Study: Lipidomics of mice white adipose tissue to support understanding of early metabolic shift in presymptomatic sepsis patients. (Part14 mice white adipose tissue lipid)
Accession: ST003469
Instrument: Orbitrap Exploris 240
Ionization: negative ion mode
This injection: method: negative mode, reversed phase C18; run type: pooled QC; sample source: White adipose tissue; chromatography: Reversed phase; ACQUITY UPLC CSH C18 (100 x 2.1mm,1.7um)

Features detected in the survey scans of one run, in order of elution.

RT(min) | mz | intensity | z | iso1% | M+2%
4.98 | 657.066 | 4.2e5 | - | - | -
4.98 | 521.082 | 3.6e5 | - | - | -
4.98 | 932.064 | 3.3e5 | - | - | -
4.99 | 699.185 | 1.4e6 | 1 | 54 | 41
4.99 | 730.086 | 5.8e5 | - | - | -
4.99 | 820.139 | 5.6e5 | 1 | 73 | -
4.99 | 656.068 | 4.7e5 | - | - | -
4.99 | 941.088 | 4.0e5 | - | - | -
5.00 | 655.065 | 6.5e5 | - | - | -
5.00 | 910.022 | 4.3e5 | 1 | 74 | 77
5.00 | 908.022 | 4.0e5 | - | - | -
5.01 | 828.094 | 4.1e5 | - | - | -
5.01 | 918.055 | 4.1e5 | - | - | -
5.01 | 919.056 | 3.9e5 | 1 | 86 | -
5.02 | 795.169 | 6.2e5 | - | - | -
5.03 | 794.170 | 3.6e5 | - | - | -
5.05 | 920.032 | 3.4e5 | - | - | -
5.06 | 858.087 | 1.2e6 | 1 | 72 | 58
5.06 | 579.070 | 5.8e5 | - | - | -
5.06 | 829.134 | 5.6e5 | 1 | 74 | 57
5.07 | 848.057 | 1.0e6 | 1 | 72 | 85
5.07 | 580.070 | 3.5e5 | - | - | -
5.11 | 939.161 | 4.8e5 | 1 | 90 | 90
5.11 | 1007.148 | 4.3e5 | 1 | 76 | 73
5.12 | 893.155 | 1.7e6 | 1 | 77 | 77
5.12 | 917.098 | 6.8e5 | 1 | 72 | -
5.12 | 937.999 | 6.0e5 | 1 | 66 | 93
5.12 | 922.079 | 5.0e5 | 1 | 69 | -
5.12 | 929.969 | 4.9e5 | 1 | 70 | 56
5.12 | 927.971 | 4.0e5 | 1 | 71 | -
5.13 | 803.105 | 3.2e6 | 1 | 77 | 67
5.13 | 919.082 | 4.7e5 | 1 | 77 | 69
5.13 | 839.083 | 3.6e5 | 1 | 70 | 95
5.13 | 867.101 | 3.1e5 | 1 | 60 | -
5.14 | 849.111 | 2.4e6 | 1 | 67 | 55
5.14 | 666.450 | 2.3e6 | 1 | 43 | 11
5.14 | 817.157 | 1.9e6 | 1 | 79 | 70
5.14 | 727.110 | 1.0e6 | - | - | -
5.14 | 1067.115 | 4.6e5 | 1 | 81 | 96
5.14 | 1090.014 | 3.9e5 | 1 | 74 | 47
5.14 | 1088.016 | 3.5e5 | 1 | 77 | -
5.14 | 991.097 | 3.4e5 | 1 | 72 | 48
5.15 | 999.130 | 1.7e6 | 1 | 89 | 87
5.15 | 728.109 | 1.6e6 | - | - | -
5.15 | 729.111 | 1.2e6 | 1 | 73 | 35
5.15 | 669.121 | 9.5e5 | 1 | 60 | -
5.15 | 655.064 | 6.9e5 | 1 | 56 | 53
5.15 | 793.170 | 3.8e5 | - | - | -
5.15 | 863.072 | 3.6e5 | 1 | 80 | 76
5.15 | 990.099 | 3.2e5 | - | - | -
5.15 | 219.845 | 3.2e5 | - | - | -
5.15 | 759.171 | 3.2e5 | 1 | 68 | 55
5.15 | 1079.984 | 3.1e5 | 1 | 77 | 56
5.16 | 715.055 | 2.9e6 | - | - | -
5.16 | 745.118 | 1.8e6 | 1 | 69 | 55
5.16 | 788.073 | 1.8e6 | 1 | 68 | 74
5.16 | 798.102 | 1.3e6 | 1 | 57 | 41
5.16 | 769.146 | 1.2e6 | 1 | 64 | 48
5.16 | 739.136 | 8.8e5 | 1 | 64 | -
5.16 | 689.156 | 6.2e5 | - | - | -
5.16 | 778.043 | 5.9e5 | 1 | 56 | 90
5.16 | 691.155 | 5.1e5 | 1 | 43 | 27
5.16 | 690.157 | 4.5e5 | - | - | -
5.16 | 210.950 | 3.9e5 | - | - | -
5.16 | 699.185 | 3.5e5 | - | - | -
5.16 | 695.995 | 3.3e5 | 1 | 56 | 54
5.17 | 653.180 | 1.8e6 | 1 | 60 | 37
5.17 | 708.021 | 9.2e5 | 1 | 45 | 21
5.17 | 774.065 | 6.2e5 | 1 | 71 | 45
5.17 | 311.169 | 5.3e5 | 1 | 20 | -
5.17 | 623.168 | 5.0e5 | 1 | 56 | 29
5.17 | 593.123 | 4.9e5 | - | - | -
5.17 | 609.135 | 3.9e5 | 1 | 48 | 39
5.17 | 722.089 | 3.2e5 | 1 | 53 | -
5.17 | 249.978 | 3.0e5 | - | - | -
5.18 | 704.026 | 2.4e6 | 1 | 56 | 101
5.18 | 461.116 | 1.8e6 | 1 | 43 | 27
5.18 | 764.036 | 6.7e5 | 1 | 52 | 68
5.18 | 767.172 | 4.3e5 | 1 | 67 | -
5.18 | 256.955 | 3.6e5 | - | - | -
5.19 | 738.135 | 1.4e6 | - | - | -
5.19 | 579.161 | 1.2e6 | 1 | 52 | 26
5.19 | 371.066 | 7.7e5 | 1 | 32 | 20
5.19 | 799.141 | 6.9e5 | 1 | 56 | 51
5.19 | 727.080 | 6.2e5 | - | - | -
5.19 | 533.155 | 5.1e5 | 1 | 55 | 22
5.19 | 748.115 | 4.9e5 | - | - | -
5.19 | 949.163 | 4.1e5 | 1 | 72 | -
5.19 | 808.037 | 3.9e5 | 1 | 60 | 91
5.20 | 717.053 | 1.9e6 | 1 | 51 | -
5.20 | 667.135 | 1.1e6 | 1 | 52 | -
5.20 | 926.050 | 1.0e6 | 1 | 67 | 47
5.20 | 916.006 | 1.0e6 | 1 | 71 | 49
5.20 | 934.083 | 8.9e5 | 1 | 87 | 70
5.20 | 914.009 | 8.9e5 | 1 | 67 | -
5.20 | 925.052 | 8.4e5 | - | - | -
5.20 | 924.052 | 8.2e5 | - | - | -
5.20 | 818.066 | 7.4e5 | 1 | 62 | 70
5.20 | 679.045 | 3.7e5 | 1 | 38 | 44
5.20 | 871.142 | 3.6e5 | 1 | 74 | -
